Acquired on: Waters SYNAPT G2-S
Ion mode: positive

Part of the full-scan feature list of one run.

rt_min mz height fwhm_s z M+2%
15.00 251.046 1.8e4 16 - -
15.00 838.553 1.7e4 76 1 -
15.00 813.538 1.6e4 34 - -
15.00 432.214 1.5e4 16 - -
15.00 723.491 1.5e4 30 1 -
15.00 388.250 1.4e4 26 1 -
15.00 473.264 1.3e4 26 1 -
15.00 590.356 1.3e4 42 1 -
15.00 363.171 1.2e4 30 - -
15.00 475.295 1.0e4 34 - -
15.00 419.233 9.8e3 34 - -
15.08 738.503 6.2e4 21 1 -
15.08 760.486 2.5e4 25 1 -
15.08 597.485 2.3e4 21 1 -
15.08 814.546 2.0e4 34 - -
15.08 734.565 1.0e4 55 1 -
15.08 776.459 9.8e3 25 1 20
15.15 764.519 4.7e4 30 1 -
15.15 623.500 1.8e4 39 1 22
15.15 786.502 1.7e4 30 1 -
15.15 714.503 1.2e4 17 1 -
15.23 791.559 2.3e4 35 - -
15.23 279.093 1.6e4 137 1 -
15.23 810.519 1.3e4 47 1 -
15.23 788.536 1.0e4 39 1 -
15.29 792.552 4.9e4 30 1 18
15.29 769.547 3.1e4 17 - -
15.29 748.536 2.2e4 21 - -
15.29 770.541 1.3e4 21 - -
15.38 806.566 5.6e5 30 1 17
15.38 787.600 3.5e4 63 1 -
15.38 814.538 2.3e4 25 1 -
15.38 818.566 2.3e4 26 1 14
15.38 483.177 1.7e4 12 - -
15.38 740.517 1.7e4 16 1 26
15.38 441.296 1.1e4 30 1 -
15.38 762.501 1.1e4 35 - -
15.38 704.516 9.4e3 25 - -
15.44 828.548 1.8e5 30 1 -
15.44 844.523 1.7e5 25 1 22
15.44 467.203 2.3e4 12 - -
15.44 831.497 1.9e4 30 1 22
15.44 840.562 1.4e4 47 1 11
15.50 818.507 2.6e5 26 1 20
15.50 643.282 2.0e5 16 1 -
15.50 595.283 1.7e5 16 1 5
15.50 623.314 1.4e5 16 1 6
15.50 645.295 8.8e4 16 1 4
15.50 659.255 4.5e4 26 1 -
15.50 617.264 4.5e4 16 - -
15.50 665.264 4.2e4 16 1 -
15.50 611.256 3.3e4 16 1 -
15.50 661.268 3.3e4 25 1 -
15.50 824.553 2.8e4 42 1 -
15.50 639.285 2.8e4 25 1 -
15.50 681.238 2.0e4 21 1 -
15.50 849.504 1.8e4 34 - -
15.50 769.483 1.6e4 30 1 -
15.50 830.504 1.6e4 30 - -
15.50 822.554 1.5e4 30 - -
15.50 768.549 1.5e4 47 - -
15.50 743.461 1.4e4 51 1 -
15.50 667.279 1.4e4 16 - -
15.50 619.282 1.2e4 21 1 -
15.50 363.288 1.2e4 26 - -
15.50 759.432 1.2e4 26 1 -
15.50 627.531 1.1e4 26 1 -
15.58 802.533 2.9e5 30 1 -
15.58 756.550 2.0e5 17 1 -
15.58 603.290 1.4e5 21 1 14
15.58 341.304 1.2e5 17 1 3
15.58 313.273 1.2e5 17 1 2
15.58 778.533 9.1e4 21 1 -
15.58 621.299 8.4e4 17 1 -
15.58 794.507 7.7e4 17 1 -
15.58 339.288 7.0e4 21 1 -
15.58 565.311 6.1e4 21 1 7
15.58 583.321 5.7e4 21 1 6
15.58 730.535 5.6e4 21 1 10
15.58 537.280 5.2e4 17 1 -
15.58 361.273 4.3e4 21 1 -
15.58 555.290 3.7e4 17 1 -
15.58 563.296 3.3e4 17 1 -
15.58 581.306 2.8e4 17 1 -
15.58 752.517 2.7e4 21 1 -
15.58 768.491 2.3e4 21 - -
15.58 808.507 2.0e4 17 1 -
15.58 585.279 1.6e4 21 1 -
15.58 520.262 1.5e4 17 1 -
15.64 498.280 2.0e4 17 1 -
15.64 526.311 1.9e4 17 - -
15.64 546.279 1.5e4 22 - -
15.64 480.270 1.5e4 17 - -
15.64 548.293 1.3e4 22 - -
15.64 546.351 1.0e4 21 1 -
15.64 508.301 9.7e3 17 - -
15.73 570.279 1.1e4 17 - -
15.93 808.793 2.0e4 21 - -
15.93 814.541 1.4e4 17 - -
15.93 814.404 1.2e4 21 - -
15.93 814.473 1.2e4 21 - -
15.93 808.997 1.1e4 21 - -
15.93 814.274 1.1e4 12 - -
15.93 826.920 1.0e4 16 - -
15.93 763.630 9.5e3 16 - -
16.00 808.843 2.2e4 16 - -
16.00 808.743 2.0e4 21 - -
16.00 808.895 1.8e4 16 - -
16.00 808.693 1.6e4 16 - -
16.00 808.650 1.1e4 16 - -
16.00 809.040 1.1e4 24 - -
16.08 246.862 2.5e4 17 - -
16.08 113.964 1.9e4 21 - -
